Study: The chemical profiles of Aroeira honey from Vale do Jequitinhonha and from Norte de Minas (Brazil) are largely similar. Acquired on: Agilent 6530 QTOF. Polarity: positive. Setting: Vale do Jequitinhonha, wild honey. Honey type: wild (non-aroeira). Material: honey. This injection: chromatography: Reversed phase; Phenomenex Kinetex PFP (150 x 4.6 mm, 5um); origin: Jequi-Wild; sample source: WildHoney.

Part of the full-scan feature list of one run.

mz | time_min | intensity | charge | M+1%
162.103 | 5.62 | 2.1e3 | - | -
120.905 | 5.62 | 1.2e3 | - | -
152.980 | 5.62 | 1.1e3 | - | -
340.140 | 5.63 | 2.2e3 | - | -
122.068 | 5.63 | 1.4e3 | - | -
180.975 | 5.63 | 1.0e3 | - | -
269.111 | 5.64 | 1.1e3 | - | -
353.300 | 5.64 | 1.0e3 | - | -
254.996 | 5.64 | 9.6e2 | - | -
141.959 | 5.65 | 1.0e3 | - | -
441.299 | 5.65 | 1.0e3 | - | -
308.113 | 5.66 | 1.6e3 | - | -
269.115 | 5.66 | 1.4e3 | - | -
158.997 | 5.66 | 1.1e3 | - | -
222.077 | 5.66 | 1.0e3 | - | -
141.000 | 5.66 | 9.8e2 | - | -
136.062 | 5.67 | 1.4e3 | - | -
138.055 | 5.67 | 1.2e3 | - | -
223.063 | 5.67 | 1.2e3 | - | -
216.121 | 5.67 | 9.7e2 | - | -
146.060 | 5.68 | 1.2e3 | - | -
253.082 | 5.69 | 1.3e3 | - | -
311.074 | 5.69 | 9.6e2 | - | -
170.996 | 5.70 | 1.3e3 | - | -
241.156 | 5.70 | 2.0e3 | - | -
265.023 | 5.70 | 1.3e3 | - | -
329.172 | 5.70 | 1.3e3 | - | -
309.123 | 5.70 | 1.0e3 | - | -
310.129 | 5.71 | 1.3e3 | - | -
229.155 | 5.71 | 1.3e3 | - | -
141.003 | 5.71 | 1.1e3 | - | -
123.045 | 5.72 | 1.0e3 | - | -
175.056 | 5.72 | 9.9e2 | - | -
149.058 | 5.73 | 1.2e3 | - | -
126.969 | 5.73 | 9.8e2 | - | -
478.390 | 5.74 | 2.5e3 | - | -
152.055 | 5.75 | 1.1e3 | - | -
139.007 | 5.76 | 1.7e3 | - | -
140.958 | 5.76 | 1.6e3 | - | -
167.071 | 5.76 | 1.5e3 | - | -
479.393 | 5.76 | 1.0e3 | - | -
365.191 | 5.77 | 1.4e3 | - | -
324.143 | 5.77 | 1.1e3 | - | -
431.162 | 5.77 | 1.1e3 | - | -
116.072 | 5.77 | 9.9e2 | - | -
175.921 | 5.77 | 9.6e2 | - | -
275.113 | 5.78 | 1.0e3 | - | -
241.030 | 5.78 | 9.9e2 | - | -
111.010 | 5.79 | 1.0e3 | - | -
107.069 | 5.80 | 1.7e3 | - | -
105.034 | 5.80 | 1.0e3 | - | -
142.122 | 5.80 | 1.0e3 | - | -
338.124 | 5.80 | 9.7e2 | - | -
278.101 | 5.81 | 1.2e3 | - | -
324.147 | 5.81 | 1.1e3 | - | -
121.030 | 5.81 | 2.4e3 | - | -
104.108 | 5.81 | 1.1e3 | - | -
251.169 | 5.82 | 1.5e3 | - | -
347.092 | 5.82 | 1.0e3 | - | -
136.063 | 5.82 | 9.9e2 | - | -
311.140 | 5.82 | 9.6e2 | - | -
265.024 | 5.86 | 1.6e3 | - | -
303.148 | 5.86 | 9.5e2 | - | -
124.040 | 5.87 | 2.7e3 | - | -
140.071 | 5.87 | 2.0e3 | - | -
134.942 | 5.87 | 1.1e3 | - | -
141.002 | 5.87 | 1.5e3 | - | -
276.144 | 5.87 | 1.1e3 | - | -
347.098 | 5.87 | 1.0e3 | - | -
120.081 | 5.89 | 1.2e3 | - | -
170.998 | 5.89 | 1.1e3 | - | -
297.239 | 5.89 | 1.1e3 | - | -
236.148 | 5.89 | 9.8e2 | - | -
152.069 | 5.91 | 1.5e3 | - | -
134.893 | 5.91 | 1.5e3 | - | -
114.949 | 5.91 | 1.1e3 | - | -
157.009 | 5.91 | 1.0e3 | - | -
110.071 | 5.92 | 1.6e3 | - | -
167.034 | 5.92 | 1.2e3 | - | -
154.976 | 5.92 | 1.0e3 | - | -
156.926 | 5.92 | 9.5e2 | - | -
342.153 | 5.92 | 1.7e3 | - | -
152.981 | 5.93 | 1.8e3 | - | -
165.055 | 5.95 | 2.9e3 | - | -
383.146 | 5.95 | 2.0e3 | 1 | 28
180.102 | 5.95 | 1.2e3 | - | -
137.965 | 5.95 | 1.2e3 | - | -
123.044 | 5.96 | 1.9e3 | - | -
119.050 | 5.96 | 1.2e3 | - | -
114.946 | 5.96 | 1.1e3 | - | -
147.041 | 5.97 | 1.1e3 | - | -
340.143 | 5.97 | 1.9e3 | - | -
419.316 | 5.97 | 1.1e3 | - | -
175.920 | 5.97 | 1.1e3 | - | -
179.072 | 5.98 | 1.1e3 | - | -
194.080 | 5.98 | 1.0e3 | - | -
180.976 | 5.99 | 1.1e3 | - | -
194.083 | 5.99 | 9.6e2 | - | -
111.045 | 6.00 | 3.4e3 | - | -
216.123 | 6.00 | 1.1e3 | - | -
